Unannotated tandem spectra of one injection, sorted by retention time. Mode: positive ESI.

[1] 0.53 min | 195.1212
strong [above 20% of base peak]: 121.029
weak [below 20%]: 91.054 / 94.064 / 95.060 / 100.076 / 107.052 / 108.081 / 109.076 / 110.085 / 111.046 / 117.057 / 118.066 / 120.079 / 121.076 / 122.032 / 122.082 / 123.091 / 125.070 / 132.080 / 133.074 / 134.093 / 135.092 / 136.076 / 136.109 / 137.106 / 147.092 / 149.106 / 150.091 / 151.040 / 151.124 / 152.049 / 160.112 / 177.102 / 178.083 / 179.117 / 193.139

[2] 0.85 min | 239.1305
strong [above 20% of base peak]: 105.033 / 109.075 / 114.067 / 136.075 / 163.077 / 179.117 / 193.134 / 221.131
weak [below 20%]: 95.058 / 105.070 / 120.080 / 121.077 / 132.080 / 134.095 / 135.091 / 137.024 / 137.085 / 146.096 / 147.092 / 148.111 / 149.071 / 150.086 / 151.084 / 153.066 / 161.106 / 162.092 / 164.110 / 166.085 / 175.122 / 177.139 / 181.095 / 181.129 / 195.111 / 205.132 / 222.148 / 223.144

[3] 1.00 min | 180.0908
strong [above 20% of base peak]: 78.034 / 96.044 / 124.048 / 135.056
weak [below 20%]: 91.051 / 95.052 / 106.029 / 107.083 / 109.053 / 117.057 / 118.048 / 125.097 / 127.005 / 127.052 / 131.072 / 132.075 / 133.022 / 134.060 / 134.098 / 136.083 / 136.107 / 137.046 / 146.097 / 149.083 / 151.028 / 152.129 / 153.143 / 155.037 / 159.035 / 160.092 / 163.026 / 163.122 / 164.107 / 165.137 / 173.049 / 177.039

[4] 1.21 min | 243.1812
strong [above 20% of base peak]: 81.069 / 85.028 / 102.091 / 108.067 / 121.075 / 123.116 / 140.047 / 145.049 / 151.122 / 163.123 / 165.139 / 177.138 / 180.041 / 181.050 / 202.106 / 205.134 / 223.144 / 241.155
weak [below 20%]: 84.081 / 99.043 / 107.060 / 109.073 / 137.061 / 145.016 / 153.055 / 163.009 / 179.154 / 181.136 / 193.062 / 195.149 / 199.065 / 206.139 / 207.150 / 217.076 / 224.038 / 225.160

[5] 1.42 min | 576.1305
strong [above 20% of base peak]: 210.044 / 228.053 / 236.023 / 254.034 / 272.045 / 345.112 / 397.072 / 415.082
weak [below 20%]: 105.033 / 127.040 / 174.023 / 180.066 / 192.033 / 218.013 / 229.057 / 237.027 / 255.036 / 270.067 / 273.048 / 291.086 / 327.103 / 328.105 / 337.105 / 339.093 / 346.113 / 353.082 / 358.060 / 365.138 / 371.093 / 372.095 / 383.083 / 394.118 / 395.121 / 398.076 / 416.085 / 417.082

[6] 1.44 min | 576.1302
strong [above 20% of base peak]: 210.044 / 228.055 / 236.023 / 254.034 / 272.045 / 327.103 / 345.113 / 397.071 / 415.082 / 416.087
weak [below 20%]: 105.034 / 174.022 / 180.066 / 192.033 / 211.048 / 218.014 / 237.026 / 255.037 / 256.040 / 261.110 / 273.047 / 328.106 / 337.104 / 346.116 / 353.082 / 358.064 / 365.137 / 371.093 / 372.092 / 383.081 / 383.131 / 394.119 / 395.122 / 398.075 / 417.085 / 433.087

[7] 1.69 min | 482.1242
strong [above 20% of base peak]: 259.076 / 277.087 / 283.117 / 283.152 / 287.100
weak [below 20%]: 102.092 / 130.049 / 142.019 / 144.082 / 181.049 / 187.110 / 192.034 / 206.048 / 210.043 / 217.099 / 218.047 / 223.095 / 225.110 / 236.062 / 239.062 / 254.033 / 260.063 / 265.117 / 265.140 / 278.072 / 278.089 / 279.090 / 279.128 / 281.097 / 281.137 / 282.168 / 284.156 / 302.197 / 312.073 / 321.104 / 339.110

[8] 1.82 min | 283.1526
strong [above 20% of base peak]: 91.054 / 160.028 / 265.142 / 283.153
weak [below 20%]: 84.043 / 97.991 / 116.002 / 124.006 / 130.047 / 140.081 / 142.018 / 147.080 / 149.105 / 152.023 / 159.046 / 167.071 / 178.036 / 185.023 / 192.033 / 197.050 / 199.026 / 203.034 / 206.051 / 210.043 / 215.060 / 217.039 / 218.047 / 221.043 / 224.061 / 233.073 / 235.048 / 236.060 / 259.075 / 260.061 / 277.086 / 278.076

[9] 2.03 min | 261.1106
strong [above 20% of base peak]: 130.064 / 132.046 / 157.076 / 158.060 / 175.087 / 246.076
weak [below 20%]: 84.043 / 91.054 / 93.069 / 104.053 / 107.048 / 107.085 / 116.984 / 119.085 / 120.081 / 121.065 / 123.082 / 125.059 / 137.059 / 138.094 / 143.108 / 145.027 / 147.079 / 158.099 / 159.066 / 160.027 / 167.070 / 173.047 / 199.030 / 199.091 / 203.060 / 217.036 / 221.092 / 224.167 / 235.049 / 254.960

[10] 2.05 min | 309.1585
strong [above 20% of base peak]: 129.026 / 151.040 / 173.053 / 181.050 / 225.077 / 231.066 / 275.092
weak [below 20%]: 104.106 / 137.060 / 146.037 / 151.069 / 153.055 / 160.030 / 165.022 / 168.047 / 169.050 / 171.062 / 181.019 / 182.054 / 184.005 / 198.061 / 199.028 / 201.044 / 214.067 / 217.038 / 226.081 / 242.060 / 260.068 / 263.072 / 274.048 / 275.060 / 276.095 / 280.123 / 307.124 / 307.160 / 309.162

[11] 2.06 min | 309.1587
strong [above 20% of base peak]: 129.026 / 151.039 / 173.051 / 181.050 / 225.076 / 231.065 / 275.092
weak [below 20%]: 104.107 / 131.049 / 137.062 / 138.032 / 146.035 / 153.053 / 169.052 / 181.018 / 182.053 / 183.036 / 188.048 / 199.028 / 202.017 / 203.076 / 210.046 / 214.069 / 216.043 / 217.039 / 219.055 / 226.080 / 232.070 / 242.059 / 260.068 / 262.991 / 276.095 / 280.125 / 289.120 / 307.117 / 307.164

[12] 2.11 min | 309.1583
strong [above 20% of base peak]: 129.026 / 151.039 / 181.050 / 225.077 / 231.066 / 275.092
weak [below 20%]: 104.107 / 132.042 / 137.061 / 138.033 / 146.036 / 153.052 / 160.053 / 169.052 / 173.053 / 181.020 / 181.080 / 182.054 / 188.046 / 199.029 / 203.070 / 206.085 / 214.065 / 226.080 / 232.070 / 242.058 / 259.025 / 259.061 / 260.068 / 261.069 / 263.072 / 271.102 / 274.049 / 276.095 / 280.124 / 307.161

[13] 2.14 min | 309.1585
strong [above 20% of base peak]: 129.026 / 151.039 / 173.052 / 181.049 / 225.076 / 231.065 / 275.092
weak [below 20%]: 104.107 / 130.028 / 146.037 / 153.054 / 154.062 / 160.053 / 167.070 / 168.050 / 169.051 / 182.052 / 183.055 / 188.047 / 189.052 / 198.035 / 199.029 / 201.052 / 217.037 / 226.079 / 227.080 / 232.069 / 242.058 / 260.068 / 263.070 / 274.046 / 275.058 / 276.095 / 280.122 / 307.118 / 307.164

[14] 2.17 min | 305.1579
strong [above 20% of base peak]: 137.060 / 275.092 / 305.157
weak [below 20%]: 95.049 / 99.045 / 110.069 / 121.066 / 122.036 / 123.045 / 125.062 / 129.026 / 131.051 / 136.047 / 138.062 / 146.036 / 149.058 / 150.094 / 151.038 / 153.052 / 154.061 / 163.124 / 167.072 / 173.053 / 181.022 / 181.048 / 209.116 / 217.038 / 225.076 / 227.087 / 231.063 / 245.096 / 246.113 / 247.118 / 260.067 / 289.120 / 303.149

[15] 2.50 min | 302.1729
strong [above 20% of base peak]: 130.066 / 185.082
weak [below 20%]: 84.046 / 85.030 / 90.055 / 98.976 / 110.976 / 124.992 / 125.060 / 128.987 / 131.069 / 132.078 / 139.041 / 143.004 / 146.997 / 147.078 / 153.056 / 154.063 / 155.070 / 158.061 / 158.094 / 158.998 / 161.014 / 169.050 / 170.058 / 177.007 / 183.067 / 184.075 / 188.068 / 189.007 / 223.057 / 237.030 / 259.054 / 284.161 / 298.038 / 302.174

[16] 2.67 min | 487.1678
strong [above 20% of base peak]: 209.081 / 301.076
weak [below 20%]: 129.104 / 155.071 / 177.057 / 183.067 / 187.107 / 210.082 / 211.097 / 215.140 / 226.026 / 241.144 / 242.149 / 261.067 / 265.122 / 267.126 / 267.157 / 269.144 / 277.107 / 279.118 / 281.108 / 281.142 / 283.122 / 283.154 / 299.148 / 302.080 / 303.075 / 485.243 / 485.286

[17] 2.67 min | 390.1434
strong [above 20% of base peak]: 137.061 / 177.056 / 178.053 / 195.103
weak [below 20%]: 86.096 / 95.086 / 107.049 / 114.067 / 120.084 / 123.081 / 125.097 / 135.081 / 135.117 / 138.062 / 141.019 / 145.030 / 149.098 / 150.055 / 151.076 / 161.098 / 162.058 / 163.076 / 165.131 / 167.073 / 169.088 / 179.072 / 180.079 / 187.098 / 189.130 / 196.107 / 207.140 / 208.143 / 209.083 / 209.154 / 217.076 / 388.233

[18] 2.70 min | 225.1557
strong [above 20% of base peak]: 110.085 / 123.092 / 179.156 / 207.152
weak [below 20%]: 91.056 / 95.048 / 95.085 / 103.056 / 105.035 / 105.071 / 107.087 / 108.082 / 109.077 / 111.088 / 117.074 / 119.086 / 121.068 / 122.090 / 123.045 / 131.050 / 133.101 / 135.082 / 136.100 / 137.061 / 145.103 / 149.061 / 149.098 / 150.113 / 151.127 / 165.140 / 167.069 / 174.985 / 179.118 / 208.154 / 211.092 / 223.149

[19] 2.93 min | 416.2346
strong [above 20% of base peak]: 123.118 / 159.068 / 202.110 / 216.126
weak [below 20%]: 81.070 / 84.082 / 86.098 / 95.086 / 99.045 / 102.092 / 115.040 / 124.123 / 145.052 / 160.071 / 176.095 / 203.114 / 217.130 / 219.115 / 228.126 / 242.142 / 249.116 / 416.235

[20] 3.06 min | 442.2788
strong [above 20% of base peak]: 206.122 / 442.279
weak [below 20%]: 72.083 / 107.051 / 112.114 / 149.062 / 205.137 / 207.125 / 220.137 / 223.148 / 276.213 / 277.197 / 278.200 / 294.223 / 295.227 / 425.253 / 426.257

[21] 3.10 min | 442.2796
strong [above 20% of base peak]: 206.121 / 442.280
weak [below 20%]: 72.083 / 107.050 / 110.073 / 112.114 / 114.069 / 120.083 / 143.113 / 149.064 / 181.090 / 205.136 / 207.125 / 216.129 / 220.137 / 223.146 / 227.130 / 233.094 / 235.093 / 237.113 / 247.118 / 249.122 / 267.160 / 276.213 / 277.196 / 278.201 / 294.225 / 357.190 / 422.241 / 424.264 / 425.251 / 426.258 / 439.206 / 439.243 / 440.244 / 440.274

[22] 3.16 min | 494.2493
strong [above 20% of base peak]: 211.080 / 251.130 / 265.111 / 267.163 / 279.144
weak [below 20%]: 85.030 / 114.070 / 120.084 / 127.044 / 136.079 / 145.054 / 151.043 / 161.102 / 181.054 / 182.085 / 199.080 / 212.082 / 225.096 / 237.096 / 238.099 / 241.092 / 249.115 / 252.135 / 253.110 / 265.146 / 268.169 / 269.142 / 277.130 / 280.147 / 281.143 / 282.149 / 283.157 / 291.128 / 295.140 / 297.152 / 437.246

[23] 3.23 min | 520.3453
strong [above 20% of base peak]: 89.062 / 133.089 / 177.116
weak [below 20%]: 87.046 / 90.064 / 120.084 / 125.100 / 131.071 / 134.094 / 137.063 / 175.101 / 178.118 / 181.054 / 181.089 / 221.142 / 243.129 / 249.119 / 251.130 / 261.113 / 265.111 / 265.148 / 275.088 / 277.109 / 279.132 / 281.145 / 283.160 / 291.128 / 293.141 / 295.159 / 297.170 / 307.160 / 323.154 / 503.321 / 504.322 / 517.262 / 518.301

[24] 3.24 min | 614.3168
strong [above 20% of base peak]: 193.127 / 211.138 / 217.127 / 235.139 / 249.118 / 253.150 / 289.172
weak [below 20%]: 85.031 / 121.067 / 129.057 / 139.078 / 143.074 / 147.070 / 147.120 / 157.090 / 165.131 / 167.074 / 175.116 / 181.053 / 189.132 / 199.116 / 207.143 / 212.139 / 218.130 / 229.150 / 233.086 / 236.142 / 254.152 / 271.160 / 311.154 / 349.119 / 351.187 / 353.201 / 369.233 / 417.164 / 473.210

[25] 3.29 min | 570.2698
strong [above 20% of base peak]: 249.118
weak [below 20%]: 219.107 / 233.123 / 250.122 / 251.130 / 307.159

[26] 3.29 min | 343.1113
strong [above 20% of base peak]: 181.054 / 341.201
weak [below 20%]: 85.030 / 93.071 / 95.052 / 97.068 / 105.035 / 107.087 / 109.066 / 121.105 / 123.084 / 125.063 / 125.100 / 127.078 / 130.125 / 135.085 / 137.062 / 137.100 / 140.050 / 145.106 / 149.100 / 153.058 / 153.095 / 155.075 / 161.099 / 163.080 / 165.094 / 167.111 / 171.068 / 182.057 / 185.169 / 225.115 / 239.133 / 267.124 / 267.165 / 323.194

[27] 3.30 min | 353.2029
strong [above 20% of base peak]: 351.188 / 353.203
weak [below 20%]: 93.071 / 94.073 / 109.105 / 114.067 / 120.083 / 121.086 / 123.085 / 125.099 / 131.089 / 133.106 / 135.087 / 137.064 / 145.104 / 147.093 / 149.102 / 159.089 / 161.101 / 164.072 / 181.053 / 188.077 / 191.118 / 197.120 / 251.130 / 253.113 / 260.171 / 292.162 / 316.204 / 317.228 / 333.177 / 333.224 / 334.207 / 335.195 / 335.243 / 337.173

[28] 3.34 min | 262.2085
strong [above 20% of base peak]: 109.104 / 123.083 / 127.115 / 133.105 / 149.137 / 151.116 / 191.148 / 209.159
weak [below 20%]: 81.072 / 85.068 / 93.072 / 95.088 / 97.068 / 99.047 / 99.083 / 105.072 / 107.088 / 109.067 / 111.084 / 119.088 / 121.104 / 123.120 / 124.087 / 131.089 / 135.084 / 137.100 / 139.116 / 141.095 / 149.101 / 152.119 / 153.095 / 167.148 / 169.127 / 173.137 / 210.162 / 227.170

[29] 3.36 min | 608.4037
strong [above 20% of base peak]: 89.062 / 133.089 / 177.117 / 267.165 / 591.377
weak [below 20%]: 87.046 / 90.066 / 131.074 / 134.093 / 175.101 / 178.120 / 221.145 / 265.173 / 268.169 / 309.198 / 363.155 / 365.164 / 367.184 / 367.220 / 547.350 / 592.380 / 608.404

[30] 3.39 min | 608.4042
strong [above 20% of base peak]: 89.062 / 133.090 / 177.117 / 267.165 / 591.378
weak [below 20%]: 87.047 / 90.066 / 131.073 / 134.093 / 170.065 / 175.102 / 178.120 / 180.107 / 221.145 / 265.172 / 268.168 / 285.138 / 299.119 / 303.179 / 309.142 / 309.177 / 325.208 / 337.171 / 347.164 / 349.174 / 351.189 / 363.152 / 363.191 / 365.159 / 365.203 / 367.184 / 367.218 / 369.235 / 563.196 / 592.382 / 608.403

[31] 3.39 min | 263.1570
strong [above 20% of base peak]: 97.104 / 99.047 / 107.088 / 109.104 / 123.084 / 125.100 / 133.105 / 135.084 / 149.137 / 151.116 / 153.096 / 173.137 / 191.149 / 209.160
weak [below 20%]: 81.073 / 83.088 / 93.072 / 95.088 / 97.067 / 99.083 / 105.073 / 109.068 / 111.083 / 119.088 / 121.105 / 123.120 / 126.103 / 131.088 / 141.095 / 152.120 / 169.127 / 171.106 / 189.117 / 210.163 / 227.134 / 227.170

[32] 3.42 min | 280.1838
strong [above 20% of base peak]: 83.088 / 97.104 / 107.088 / 125.100 / 171.107 / 189.118 / 227.135 / 245.146
weak [below 20%]: 79.057 / 81.072 / 83.051 / 91.057 / 93.073 / 98.107 / 101.063 / 101.099 / 108.089 / 109.105 / 110.073 / 111.084 / 117.072 / 126.103 / 135.085 / 143.111 / 153.095 / 172.110 / 190.122 / 227.068 / 228.138 / 245.078 / 246.150 / 263.087

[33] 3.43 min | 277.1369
strong [above 20% of base peak]: 83.088 / 97.104 / 107.088 / 125.100 / 171.107 / 189.118 / 227.134 / 245.146
weak [below 20%]: 81.072 / 83.052 / 91.058 / 93.072 / 95.088 / 97.067 / 101.098 / 109.079 / 109.104 / 111.083 / 117.073 / 123.083 / 126.102 / 130.067 / 131.089 / 133.103 / 135.085 / 137.101 / 139.079 / 141.097 / 143.111 / 145.105 / 149.101 / 151.117 / 153.095 / 161.108 / 194.086 / 259.190

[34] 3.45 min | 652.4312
strong [above 20% of base peak]: 89.062 / 133.090 / 177.117 / 635.405
weak [below 20%]: 87.047 / 90.066 / 131.074 / 134.093 / 175.101 / 178.121 / 221.145 / 265.172 / 307.162 / 309.196 / 337.116 / 351.187 / 353.207 / 367.188 / 367.221 / 369.236 / 393.199 / 636.408 / 652.432

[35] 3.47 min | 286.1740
strong [above 20% of base peak]: 97.068 / 125.063 / 206.172 / 209.124 / 251.136 / 252.179
weak [below 20%]: 83.052 / 95.089 / 101.063 / 111.083 / 114.070 / 119.089 / 121.069 / 123.084 / 126.066 / 127.079 / 129.059 / 135.084 / 139.079 / 139.117 / 145.105 / 149.101 / 159.123 / 163.120 / 173.102 / 181.130 / 187.118 / 191.111 / 205.129 / 210.127 / 215.115 / 233.125 / 234.167 / 245.079 / 269.148 / 284.205

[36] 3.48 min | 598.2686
strong [above 20% of base peak]: 167.075 / 173.065 / 205.092 / 217.092 / 235.104
weak [below 20%]: 145.057 / 145.067 / 168.079 / 174.068 / 181.055 / 183.071 / 187.081 / 190.068 / 191.074 / 193.091 / 203.076 / 206.096 / 218.096 / 219.108 / 223.104 / 236.107 / 245.078 / 247.104 / 263.088 / 265.116 / 323.138 / 330.121 / 331.128 / 339.135 / 351.134 / 371.161 / 383.161 / 384.165 / 401.172 / 402.175 / 415.178

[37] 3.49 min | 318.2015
strong [above 20% of base peak]: 93.072 / 99.047 / 101.063 / 119.089 / 121.104 / 123.085 / 125.063 / 137.099 / 149.064 / 150.067 / 165.095 / 180.107 / 183.107
weak [below 20%]: 81.072 / 95.088 / 97.068 / 105.036 / 105.071 / 107.088 / 109.068 / 109.105 / 121.068 / 123.120 / 124.080 / 125.100 / 127.079 / 133.105 / 135.085 / 139.081 / 145.105 / 147.086 / 147.120 / 155.111 / 163.114 / 263.090 / 283.164

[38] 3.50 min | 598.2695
strong [above 20% of base peak]: 167.076 / 173.065 / 205.093 / 217.093 / 235.104 / 415.178
weak [below 20%]: 145.068 / 168.079 / 174.069 / 183.071 / 187.081 / 190.069 / 191.075 / 193.092 / 203.077 / 206.096 / 218.097 / 219.108 / 223.104 / 236.107 / 245.077 / 247.105 / 263.089 / 265.116 / 266.119 / 323.139 / 330.120 / 331.129 / 339.135 / 351.135 / 352.139 / 371.161 / 383.162 / 384.165 / 401.173 / 402.177

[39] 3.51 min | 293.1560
strong [above 20% of base peak]: 132.085 / 152.111 / 160.081 / 170.123 / 178.092
weak [below 20%]: 81.072 / 96.047 / 100.041 / 105.072 / 107.088 / 109.068 / 109.105 / 117.061 / 124.116 / 131.087 / 133.092 / 134.101 / 135.085 / 135.104 / 136.079 / 137.107 / 145.108 / 149.100 / 150.096 / 151.052 / 152.038 / 153.098 / 161.083 / 164.149 / 169.063 / 171.126 / 173.102 / 179.096 / 274.190 / 291.132 / 293.155

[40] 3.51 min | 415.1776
strong [above 20% of base peak]: 227.067 / 245.078 / 263.089
weak [below 20%]: 99.046 / 107.089 / 135.086 / 137.064 / 145.069 / 149.101 / 153.097 / 165.062 / 165.095 / 167.076 / 167.113 / 171.040 / 173.066 / 180.108 / 189.049 / 205.091 / 207.061 / 209.055 / 211.101 / 217.093 / 228.071 / 229.094 / 246.081 / 264.092 / 265.091 / 281.099 / 412.254 / 413.193 / 413.228 / 413.262 / 415.180

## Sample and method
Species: Homo sapiens
MS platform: impact
Method: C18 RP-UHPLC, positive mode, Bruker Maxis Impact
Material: Stool
Dataset: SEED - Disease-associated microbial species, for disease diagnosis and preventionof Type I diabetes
